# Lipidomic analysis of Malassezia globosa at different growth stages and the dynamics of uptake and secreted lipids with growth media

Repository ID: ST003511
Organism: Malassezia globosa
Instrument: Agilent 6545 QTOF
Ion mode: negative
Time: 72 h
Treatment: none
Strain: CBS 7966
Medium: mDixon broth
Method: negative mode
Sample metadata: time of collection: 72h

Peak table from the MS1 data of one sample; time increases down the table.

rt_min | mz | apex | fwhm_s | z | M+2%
22.07 | 399.313 | 1.8e3 | 6 | - | -
22.07 | 274.060 | 1.3e3 | 6 | - | -
22.07 | 1723.212 | 1.1e3 | 7 | 1 | 69
22.07 | 414.311 | 1.5e3 | 6 | - | -
22.07 | 431.301 | 1.3e3 | 6 | - | -
22.07 | 298.050 | 1.3e3 | 3 | - | -
22.07 | 1531.347 | 1.2e3 | 5 | - | -
22.07 | 1784.180 | 1.2e3 | 7 | - | -
22.07 | 429.303 | 1.2e3 | 5 | - | -
22.07 | 713.623 | 1.1e3 | 6 | - | -
22.07 | 1278.103 | 1.0e3 | 6 | 1 | 90
22.07 | 1454.337 | 9.4e2 | 6 | 1 | 77
22.08 | 247.062 | 1.4e3 | 3 | - | -
22.08 | 510.319 | 1.0e3 | 5 | - | -
22.08 | 528.452 | 1.0e3 | 5 | - | -
22.09 | 232.012 | 1.9e3 | 11 | - | -
22.09 | 461.329 | 1.7e3 | 10 | 1 | -
22.09 | 275.057 | 1.5e3 | 9 | - | -
22.09 | 265.053 | 1.3e3 | 3 | - | -
22.09 | 1441.191 | 1.2e3 | 6 | - | -
22.09 | 1562.122 | 1.0e3 | 7 | - | -
22.09 | 567.381 | 9.4e2 | 6 | - | -
22.09 | 205.053 | 1.5e3 | 9 | - | -
22.09 | 113.003 | 1.5e3 | 3 | - | -
22.10 | 415.319 | 1.8e3 | 3 | - | -
22.10 | 444.322 | 1.4e3 | 7 | - | -
22.10 | 755.533 | 1.0e3 | 8 | - | -
22.10 | 297.245 | 9.0e2 | 9 | - | -
22.11 | 104.001 | 1.5e3 | 3 | - | -
22.11 | 769.622 | 1.4e3 | 4 | - | -
22.11 | 305.048 | 9.8e2 | 8 | - | -
22.11 | 294.182 | 8.9e2 | 10 | - | -
22.12 | 202.019 | 1.2e3 | 6 | - | -
22.12 | 783.565 | 1.1e3 | 14 | - | -
22.12 | 186.007 | 2.0e3 | 10 | - | -
22.12 | 128.998 | 1.8e3 | 2 | - | -
22.14 | 446.320 | 1.9e3 | 9 | - | -
22.14 | 1582.384 | 9.4e2 | 5 | - | -
22.15 | 132.868 | 9.9e2 | 9 | - | -
22.16 | 118.996 | 1.0e3 | 4 | - | -
22.16 | 136.892 | 1.0e3 | 8 | - | -
22.16 | 224.029 | 1.1e3 | 5 | - | -
22.16 | 1055.725 | 9.7e2 | 5 | - | -
22.17 | 1583.383 | 9.2e2 | 5 | - | -
22.18 | 1907.453 | 1.8e3 | 4 | - | -
22.18 | 134.865 | 9.3e2 | 23 | - | -
22.18 | 1869.449 | 9.0e2 | 4 | 1 | -
22.19 | 1744.415 | 1.8e3 | 5 | - | -
22.19 | 149.009 | 1.4e3 | 5 | - | -
22.19 | 1056.227 | 1.3e3 | 6 | 2 | -
22.19 | 1677.426 | 1.1e3 | 5 | 1 | 89
22.20 | 241.059 | 1.1e3 | 6 | - | -
22.20 | 136.891 | 8.8e2 | 4 | - | -
22.22 | 340.204 | 1.0e3 | 8 | - | -
22.24 | 248.971 | 9.0e2 | 7 | - | -
22.24 | 559.327 | 8.8e2 | 15 | - | -
22.25 | 825.630 | 9.9e2 | 15 | - | -
22.26 | 813.601 | 1.2e3 | 5 | - | -
22.26 | 399.313 | 1.3e3 | 2 | - | -
22.26 | 206.013 | 9.9e2 | 3 | - | -
22.29 | 321.212 | 9.1e2 | 2 | - | -
22.29 | 415.316 | 1.8e3 | 8 | - | -
22.29 | 128.001 | 1.3e3 | 5 | - | -
22.30 | 461.331 | 9.1e2 | 4 | - | -
22.30 | 1036.994 | 9.8e2 | 11 | - | -
22.31 | 542.320 | 1.2e3 | 15 | - | -
22.32 | 162.007 | 9.0e2 | 15 | - | -
22.32 | 415.310 | 1.8e3 | 9 | - | -
22.34 | 104.997 | 1.8e3 | 5 | - | -
22.35 | 297.154 | 1.1e3 | 7 | - | -
22.36 | 163.003 | 1.2e3 | 3 | - | -
22.36 | 160.009 | 9.1e2 | 2 | - | -
22.37 | 118.900 | 1.2e3 | 3 | - | -
22.39 | 297.048 | 2.0e3 | 8 | - | -
22.39 | 1606.372 | 1.9e3 | 5 | - | -
22.39 | 1719.366 | 1.7e3 | 6 | 1 | -
22.39 | 513.329 | 9.4e2 | 6 | - | -
22.41 | 1715.370 | 1.6e3 | 5 | 1 | -
22.41 | 1607.371 | 1.3e3 | 5 | - | -
22.42 | 371.068 | 1.3e3 | 5 | - | -
22.43 | 530.321 | 1.5e3 | 26 | - | -
22.44 | 149.006 | 1.0e3 | 5 | - | -
22.44 | 559.318 | 9.7e2 | 7 | - | -
22.45 | 190.019 | 1.1e3 | 7 | - | -
22.45 | 335.013 | 9.2e2 | 24 | - | -
22.47 | 756.627 | 1.1e3 | 23 | - | -
22.47 | 428.306 | 9.0e2 | 6 | - | -
22.48 | 542.320 | 1.3e3 | 5 | - | -
22.48 | 558.332 | 1.0e3 | 9 | - | -
22.49 | 132.013 | 1.1e3 | 8 | - | -
22.50 | 191.016 | 1.4e3 | 7 | - | -
22.51 | 501.308 | 1.3e3 | 31 | - | -
22.51 | 186.956 | 9.4e2 | 7 | - | -
22.51 | 133.010 | 1.4e3 | 3 | - | -
22.51 | 444.354 | 9.4e2 | 8 | - | -
22.52 | 144.052 | 8.8e2 | 3 | - | -
22.52 | 557.370 | 1.1e3 | 20 | 1 | -
22.55 | 235.023 | 8.7e2 | 12 | - | -
22.55 | 118.996 | 1.3e3 | 3 | - | -
22.56 | 559.314 | 1.2e3 | 4 | - | -
22.56 | 234.026 | 9.4e2 | 17 | - | -
22.57 | 146.012 | 1.4e3 | 7 | - | -
22.57 | 824.633 | 1.1e3 | 11 | - | -
22.57 | 170.833 | 1.1e3 | 10 | - | -
22.57 | 532.317 | 1.1e3 | 3 | - | -
22.57 | 559.327 | 8.9e2 | 9 | - | -
22.58 | 825.631 | 1.3e3 | 17 | - | -
22.58 | 500.310 | 8.8e2 | 15 | - | -
22.59 | 501.312 | 9.8e2 | 7 | - | -
22.60 | 415.308 | 1.7e3 | 3 | - | -
22.60 | 149.005 | 1.0e3 | 2 | - | -
22.60 | 139.007 | 1.8e3 | 6 | - | -
22.61 | 513.329 | 9.1e2 | 7 | - | -
22.61 | 532.321 | 9.4e2 | 8 | - | -
22.61 | 218.032 | 9.4e2 | 14 | - | -
22.62 | 490.319 | 1.2e3 | 4 | 1 | -
22.63 | 1094.735 | 1.9e3 | 4 | 2 | -
22.63 | 1915.487 | 1.7e3 | 3 | - | -
22.63 | 1981.473 | 1.4e3 | 4 | 1 | -
22.63 | 312.173 | 1.0e3 | 5 | - | -
22.63 | 1913.470 | 1.0e3 | 2 | - | -
22.63 | 248.971 | 9.4e2 | 5 | - | -
22.63 | 1096.232 | 8.8e2 | 5 | 2 | -
22.64 | 166.042 | 1.4e3 | 8 | - | -
22.65 | 1942.474 | 1.0e3 | 4 | 1 | 66
22.66 | 167.038 | 9.2e2 | 8 | - | -
22.66 | 1983.530 | 1.3e3 | 2 | - | -
22.66 | 161.004 | 1.1e3 | 3 | - | -
22.67 | 203.001 | 1.2e3 | 3 | - | -
22.67 | 414.328 | 1.1e3 | 3 | - | -
22.67 | 1914.479 | 2.0e3 | 3 | 1 | 104
22.67 | 418.326 | 1.6e3 | 10 | - | -
22.67 | 315.077 | 1.3e3 | 6 | - | -
22.67 | 225.027 | 9.1e2 | 9 | - | -
22.67 | 172.065 | 9.0e2 | 3 | - | -
22.67 | 1782.437 | 8.9e2 | 4 | - | -
22.68 | 217.052 | 1.7e3 | 3 | - | -
22.68 | 1749.447 | 1.5e3 | 4 | 1 | -
22.68 | 305.048 | 1.5e3 | 7 | - | -
22.68 | 224.029 | 1.4e3 | 8 | - | -
22.68 | 165.001 | 1.3e3 | 4 | - | -
22.68 | 202.002 | 1.2e3 | 6 | - | -
22.68 | 509.318 | 1.8e3 | 7 | - | -
22.68 | 415.309 | 1.8e3 | 3 | - | -
22.68 | 261.004 | 1.7e3 | 6 | - | -
22.68 | 149.009 | 1.5e3 | 8 | - | -
22.68 | 241.057 | 1.3e3 | 7 | - | -
22.68 | 201.056 | 1.1e3 | 7 | - | -
22.68 | 1892.440 | 1.1e3 | 3 | 1 | 93
22.68 | 528.452 | 1.1e3 | 8 | - | -
22.68 | 1783.181 | 9.9e2 | 8 | - | -
22.68 | 219.028 | 9.8e2 | 2 | - | -
22.69 | 713.623 | 1.5e3 | 5 | - | -
22.69 | 274.060 | 1.1e3 | 7 | - | -
22.69 | 1527.356 | 9.2e2 | 5 | 1 | -
22.69 | 1790.458 | 8.9e2 | 3 | - | -
22.70 | 1706.442 | 2.0e3 | 3 | 1 | 87
22.70 | 399.312 | 1.5e3 | 11 | - | -
22.70 | 204.017 | 1.4e3 | 10 | - | -
22.70 | 1832.484 | 1.4e3 | 3 | - | -
22.70 | 264.055 | 1.2e3 | 5 | - | -
22.70 | 755.532 | 1.1e3 | 9 | - | -
22.70 | 1790.438 | 1.1e3 | 4 | - | -
22.70 | 1777.441 | 9.8e2 | 3 | 1 | -
22.70 | 1705.438 | 9.4e2 | 5 | - | -
22.70 | 371.067 | 1.9e3 | 6 | - | -
22.70 | 527.449 | 1.8e3 | 8 | - | -
22.70 | 298.048 | 1.5e3 | 5 | - | -
22.70 | 1784.178 | 1.4e3 | 8 | - | -
22.70 | 1601.374 | 1.3e3 | 6 | 1 | -
22.70 | 104.021 | 1.3e3 | 10 | - | -
22.70 | 1655.401 | 1.2e3 | 4 | 1 | -
22.70 | 371.262 | 1.2e3 | 3 | - | -
22.70 | 304.051 | 1.0e3 | 10 | - | -
22.70 | 299.202 | 9.8e2 | 3 | - | -
22.70 | 381.233 | 8.8e2 | 2 | - | -
22.71 | 134.894 | 1.9e3 | 7 | - | -
22.71 | 289.058 | 1.5e3 | 4 | - | -
22.71 | 607.462 | 1.4e3 | 7 | - | -
22.71 | 272.984 | 1.3e3 | 6 | - | -
22.71 | 502.365 | 1.3e3 | 8 | - | -
22.71 | 399.295 | 1.0e3 | 8 | - | -
22.71 | 299.260 | 1.0e3 | 7 | - | -
22.71 | 403.268 | 1.0e3 | 6 | - | -
22.71 | 1808.438 | 9.9e2 | 4 | 1 | 55
22.71 | 529.464 | 1.8e3 | 5 | - | -
22.71 | 265.052 | 1.2e3 | 6 | - | -
22.71 | 543.444 | 9.5e2 | 5 | - | -
22.71 | 1921.475 | 9.1e2 | 4 | - | -
22.71 | 1832.493 | 8.9e2 | 4 | - | -
22.72 | 1606.373 | 1.2e3 | 6 | - | -
22.72 | 260.008 | 1.1e3 | 11 | - | -
22.72 | 608.463 | 9.2e2 | 5 | - | -
22.72 | 217.057 | 8.8e2 | 1 | - | -
22.72 | 144.052 | 1.8e3 | 6 | - | -
22.72 | 190.004 | 1.2e3 | 3 | - | -
22.72 | 177.001 | 1.0e3 | 7 | - | -
22.72 | 1843.142 | 9.1e2 | 10 | 1 | -
22.72 | 1789.382 | 9.1e2 | 7 | 1 | -
22.72 | 1501.156 | 8.8e2 | 8 | - | -
22.73 | 205.053 | 1.8e3 | 10 | - | -
22.73 | 448.316 | 1.2e3 | 8 | - | -
22.73 | 461.330 | 1.6e3 | 12 | - | -
22.73 | 313.218 | 1.3e3 | 7 | - | -
22.73 | 414.327 | 1.1e3 | 3 | - | -
22.73 | 247.062 | 1.0e3 | 6 | - | -
22.73 | 1724.214 | 9.2e2 | 8 | 1 | -
22.74 | 500.365 | 1.9e3 | 8 | - | -
22.74 | 429.303 | 1.6e3 | 8 | - | -
22.74 | 460.333 | 1.5e3 | 4 | - | -
22.74 | 444.322 | 1.4e3 | 11 | - | -
22.75 | 431.300 | 1.5e3 | 6 | - | -
22.75 | 995.879 | 1.3e3 | 6 | - | -
22.75 | 593.129 | 9.2e2 | 7 | - | -
22.76 | 446.320 | 2.0e3 | 14 | - | -
22.76 | 414.311 | 1.3e3 | 10 | - | -
22.76 | 1954.988 | 9.3e2 | 7 | - | -
22.76 | 1782.180 | 8.7e2 | 8 | - | -
22.76 | 454.293 | 9.3e2 | 19 | - | -
22.76 | 339.328 | 9.1e2 | 37 | - | -
22.76 | 165.000 | 9.0e2 | 2 | - | -
22.77 | 412.312 | 1.0e3 | 9 | - | -
22.77 | 996.882 | 9.7e2 | 7 | - | -
22.77 | 232.013 | 1.9e3 | 10 | - | -
22.77 | 1647.985 | 1.0e3 | 11 | - | -
22.77 | 471.333 | 9.8e2 | 9 | - | -
22.78 | 132.868 | 9.7e2 | 14 | - | -
22.78 | 487.361 | 1.9e3 | 6 | - | -
22.79 | 769.622 | 1.4e3 | 7 | 1 | -
22.79 | 257.937 | 1.1e3 | 10 | - | -
22.80 | 558.316 | 1.1e3 | 10 | - | -
22.80 | 186.956 | 1.0e3 | 8 | - | -
22.81 | 542.319 | 1.3e3 | 4 | - | -
22.81 | 490.314 | 9.7e2 | 11 | - | -
22.82 | 413.308 | 1.1e3 | 6 | - | -
22.84 | 114.005 | 1.2e3 | 4 | - | -
22.86 | 487.355 | 1.5e3 | 4 | - | -
22.86 | 104.001 | 1.2e3 | 9 | - | -
22.86 | 157.013 | 1.3e3 | 10 | - | -
22.87 | 170.833 | 1.1e3 | 9 | - | -
22.88 | 203.015 | 1.8e3 | 2 | - | -
22.88 | 309.174 | 9.7e2 | 19 | - | -
22.89 | 143.901 | 2.0e3 | 3 | - | -
22.90 | 272.984 | 1.1e3 | 4 | - | -
22.91 | 340.205 | 9.7e2 | 10 | - | -
22.91 | 218.031 | 9.5e2 | 3 | - | -
22.92 | 542.319 | 8.9e2 | 7 | - | -
22.93 | 163.003 | 1.1e3 | 5 | - | -
22.94 | 219.028 | 9.2e2 | 7 | - | -
22.95 | 1789.386 | 1.7e3 | 5 | 1 | -
22.96 | 114.006 | 9.2e2 | 7 | - | -
22.96 | 128.998 | 1.4e3 | 3 | - | -
22.96 | 573.309 | 1.2e3 | 27 | - | -
22.96 | 747.617 | 1.1e3 | 2 | - | -
22.97 | 490.321 | 9.9e2 | 10 | - | -
22.97 | 235.023 | 8.8e2 | 3 | - | -
22.98 | 129.001 | 1.1e3 | 5 | - | -
22.98 | 461.331 | 1.1e3 | 8 | - | -
22.98 | 558.322 | 8.9e2 | 1 | - | -
23.00 | 175.873 | 1.2e3 | 4 | - | -
23.00 | 172.830 | 9.3e2 | 12 | - | -
23.00 | 544.317 | 8.9e2 | 3 | - | -
23.02 | 559.312 | 9.8e2 | 8 | - | -
23.02 | 218.928 | 1.3e3 | 3 | - | -
23.03 | 501.307 | 1.3e3 | 15 | - | -
23.04 | 1132.243 | 1.5e3 | 4 | - | -
23.05 | 1989.498 | 1.5e3 | 4 | - | -
23.05 | 314.080 | 1.2e3 | 5 | - | -
23.05 | 129.021 | 1.1e3 | 4 | - | -
23.05 | 982.987 | 1.4e3 | 12 | - | -
23.05 | 1991.499 | 1.1e3 | 4 | 1 | 65
23.05 | 559.332 | 8.9e2 | 4 | - | -
23.05 | 1987.498 | 8.9e2 | 2 | 1 | -
23.06 | 516.324 | 2.0e3 | 28 | - | -
23.06 | 241.058 | 1.4e3 | 3 | - | -
23.06 | 207.010 | 9.1e2 | 6 | - | -
23.06 | 462.314 | 1.7e3 | 6 | - | -
23.06 | 825.630 | 1.2e3 | 17 | - | -
23.06 | 1132.745 | 9.6e2 | 4 | 2 | -
23.06 | 161.005 | 9.0e2 | 3 | - | -
23.07 | 1990.497 | 1.3e3 | 4 | - | -
23.07 | 166.042 | 1.1e3 | 4 | - | -
23.07 | 149.009 | 1.0e3 | 5 | - | -
23.07 | 1131.244 | 1.5e3 | 4 | 2 | -
23.07 | 240.061 | 1.2e3 | 5 | - | -
23.07 | 167.038 | 9.3e2 | 4 | - | -
23.08 | 490.313 | 1.2e3 | 8 | - | -
23.08 | 157.011 | 1.1e3 | 2 | - | -
23.08 | 415.320 | 1.5e3 | 4 | - | -
23.09 | 532.319 | 1.2e3 | 18 | - | -
23.10 | 490.319 | 1.1e3 | 10 | - | -
23.11 | 129.003 | 9.2e2 | 5 | - | -
23.12 | 559.322 | 1.4e3 | 9 | - | -
23.12 | 754.628 | 9.0e2 | 13 | - | -
23.13 | 102.005 | 1.1e3 | 11 | - | -
23.14 | 118.996 | 1.1e3 | 9 | - | -
23.14 | 1781.459 | 9.8e2 | 5 | 1 | -
23.14 | 281.249 | 8.8e2 | 5 | - | -
23.15 | 128.001 | 1.1e3 | 11 | - | -
23.15 | 157.013 | 9.6e2 | 4 | - | -
23.16 | 1826.463 | 9.3e2 | 3 | - | -
23.16 | 265.149 | 1.4e3 | 9 | - | -
23.16 | 1900.460 | 1.1e3 | 2 | 1 | 40
23.16 | 1892.458 | 1.0e3 | 5 | - | -
23.17 | 1780.461 | 9.0e2 | 3 | - | -
23.18 | 117.999 | 1.1e3 | 3 | - | -
23.18 | 1825.463 | 8.7e2 | 4 | - | -
23.18 | 157.014 | 1.6e3 | 9 | - | -
23.18 | 142.925 | 1.0e3 | 2 | - | -
23.19 | 162.007 | 9.1e2 | 8 | - | -
23.23 | 982.994 | 9.1e2 | 5 | - | -
23.23 | 559.314 | 1.2e3 | 4 | - | -
23.24 | 462.332 | 1.1e3 | 10 | - | -
23.25 | 415.322 | 1.6e3 | 4 | - | -
23.26 | 133.010 | 1.6e3 | 5 | - | -
23.26 | 114.005 | 1.5e3 | 5 | - | -
23.26 | 202.019 | 1.2e3 | 4 | - | -
23.26 | 713.578 | 9.8e2 | 3 | - | -
23.26 | 509.317 | 1.8e3 | 8 | - | -
23.26 | 1679.391 | 1.6e3 | 6 | 1 | -
23.26 | 224.029 | 1.2e3 | 10 | - | -
23.26 | 299.260 | 1.2e3 | 7 | - | -
23.27 | 144.052 | 2.0e3 | 5 | - | -
23.27 | 607.461 | 1.4e3 | 7 | - | -
23.27 | 264.056 | 1.3e3 | 6 | - | -
23.27 | 1675.393 | 1.2e3 | 8 | - | -
23.27 | 217.054 | 1.2e3 | 9 | - | -
23.27 | 318.104 | 1.1e3 | 5 | - | -
23.27 | 173.061 | 1.0e3 | 5 | - | -
23.27 | 1602.372 | 9.0e2 | 4 | 1 | -
23.27 | 275.056 | 1.8e3 | 7 | - | -
23.27 | 305.048 | 1.6e3 | 5 | - | -
23.27 | 304.051 | 1.5e3 | 6 | - | -
23.27 | 216.055 | 1.2e3 | 3 | - | -
23.27 | 156.014 | 1.2e3 | 12 | - | -
23.27 | 448.317 | 1.2e3 | 16 | - | -
23.27 | 305.105 | 1.1e3 | 2 | - | -
23.27 | 161.005 | 1.0e3 | 11 | - | -
23.27 | 276.058 | 1.0e3 | 8 | - | -
23.27 | 242.177 | 9.8e2 | 7 | - | -
23.28 | 203.000 | 1.7e3 | 6 | - | -
23.28 | 190.004 | 1.3e3 | 5 | - | -
23.28 | 149.009 | 1.0e3 | 10 | - | -
23.28 | 1530.353 | 9.7e2 | 7 | 1 | -
23.28 | 454.291 | 8.9e2 | 10 | - | -
23.28 | 1676.392 | 1.8e3 | 7 | - | -
23.28 | 204.017 | 1.6e3 | 7 | - | -
23.28 | 713.621 | 1.6e3 | 6 | 1 | -
23.28 | 165.001 | 1.5e3 | 5 | - | -
23.28 | 201.055 | 1.3e3 | 4 | - | -
23.28 | 172.064 | 1.2e3 | 5 | - | -
23.28 | 189.020 | 1.1e3 | 3 | - | -
23.28 | 247.062 | 1.0e3 | 10 | - | -
23.28 | 241.057 | 9.4e2 | 5 | - | -
23.28 | 277.055 | 9.4e2 | 8 | - | -
23.28 | 297.244 | 9.1e2 | 7 | - | -
23.28 | 543.446 | 9.1e2 | 5 | - | -
23.29 | 265.052 | 1.9e3 | 6 | - | -
23.29 | 289.059 | 1.7e3 | 4 | - | -
23.29 | 371.067 | 1.7e3 | 7 | - | -
23.29 | 128.001 | 1.5e3 | 3 | - | -
23.29 | 319.101 | 1.1e3 | 4 | - | -
23.29 | 510.321 | 9.8e2 | 6 | - | -
23.29 | 1017.910 | 9.1e2 | 4 | 1 | -
23.29 | 263.059 | 8.9e2 | 3 | - | -
23.29 | 104.021 | 2.0e3 | 7 | - | -
23.29 | 1678.393 | 1.8e3 | 6 | - | -
23.29 | 261.004 | 1.5e3 | 10 | - | -
23.29 | 225.024 | 9.1e2 | 2 | - | -
23.29 | 299.203 | 8.8e2 | 5 | - | -
23.30 | 444.322 | 2.0e3 | 8 | - | -
23.30 | 527.449 | 1.9e3 | 7 | - | -
23.30 | 399.294 | 1.2e3 | 8 | - | -
23.30 | 202.002 | 9.8e2 | 9 | - | -
23.30 | 1601.373 | 9.0e2 | 7 | 1 | -
23.31 | 399.313 | 1.7e3 | 8 | - | -
23.31 | 313.219 | 1.4e3 | 5 | - | -
23.31 | 430.307 | 9.2e2 | 5 | - | -
23.31 | 248.961 | 9.0e2 | 11 | - | -
23.31 | 260.007 | 1.4e3 | 6 | - | -
23.31 | 200.059 | 1.2e3 | 8 | - | -
23.31 | 475.313 | 9.0e2 | 20 | - | -
23.32 | 502.364 | 1.7e3 | 6 | - | -
23.32 | 431.301 | 1.5e3 | 9 | - | -
23.32 | 272.984 | 1.0e3 | 7 | - | -
23.32 | 274.060 | 1.2e3 | 9 | - | -
23.32 | 136.892 | 9.4e2 | 7 | - | -
23.33 | 415.323 | 2.0e3 | 3 | - | -
23.33 | 487.364 | 1.7e3 | 9 | - | -
23.34 | 340.204 | 1.1e3 | 5 | - | -
23.34 | 528.453 | 9.9e2 | 7 | - | -
23.34 | 414.312 | 1.1e3 | 13 | - | -
23.34 | 1647.987 | 9.9e2 | 35 | - | -
23.35 | 246.065 | 8.9e2 | 15 | - | -
23.36 | 418.326 | 2.0e3 | 9 | - | -
23.36 | 157.011 | 1.3e3 | 4 | - | -
23.36 | 412.312 | 1.6e3 | 9 | - | -
23.36 | 488.362 | 9.3e2 | 4 | - | -
23.37 | 415.322 | 2.0e3 | 4 | - | -
23.38 | 769.621 | 1.5e3 | 12 | 1 | -
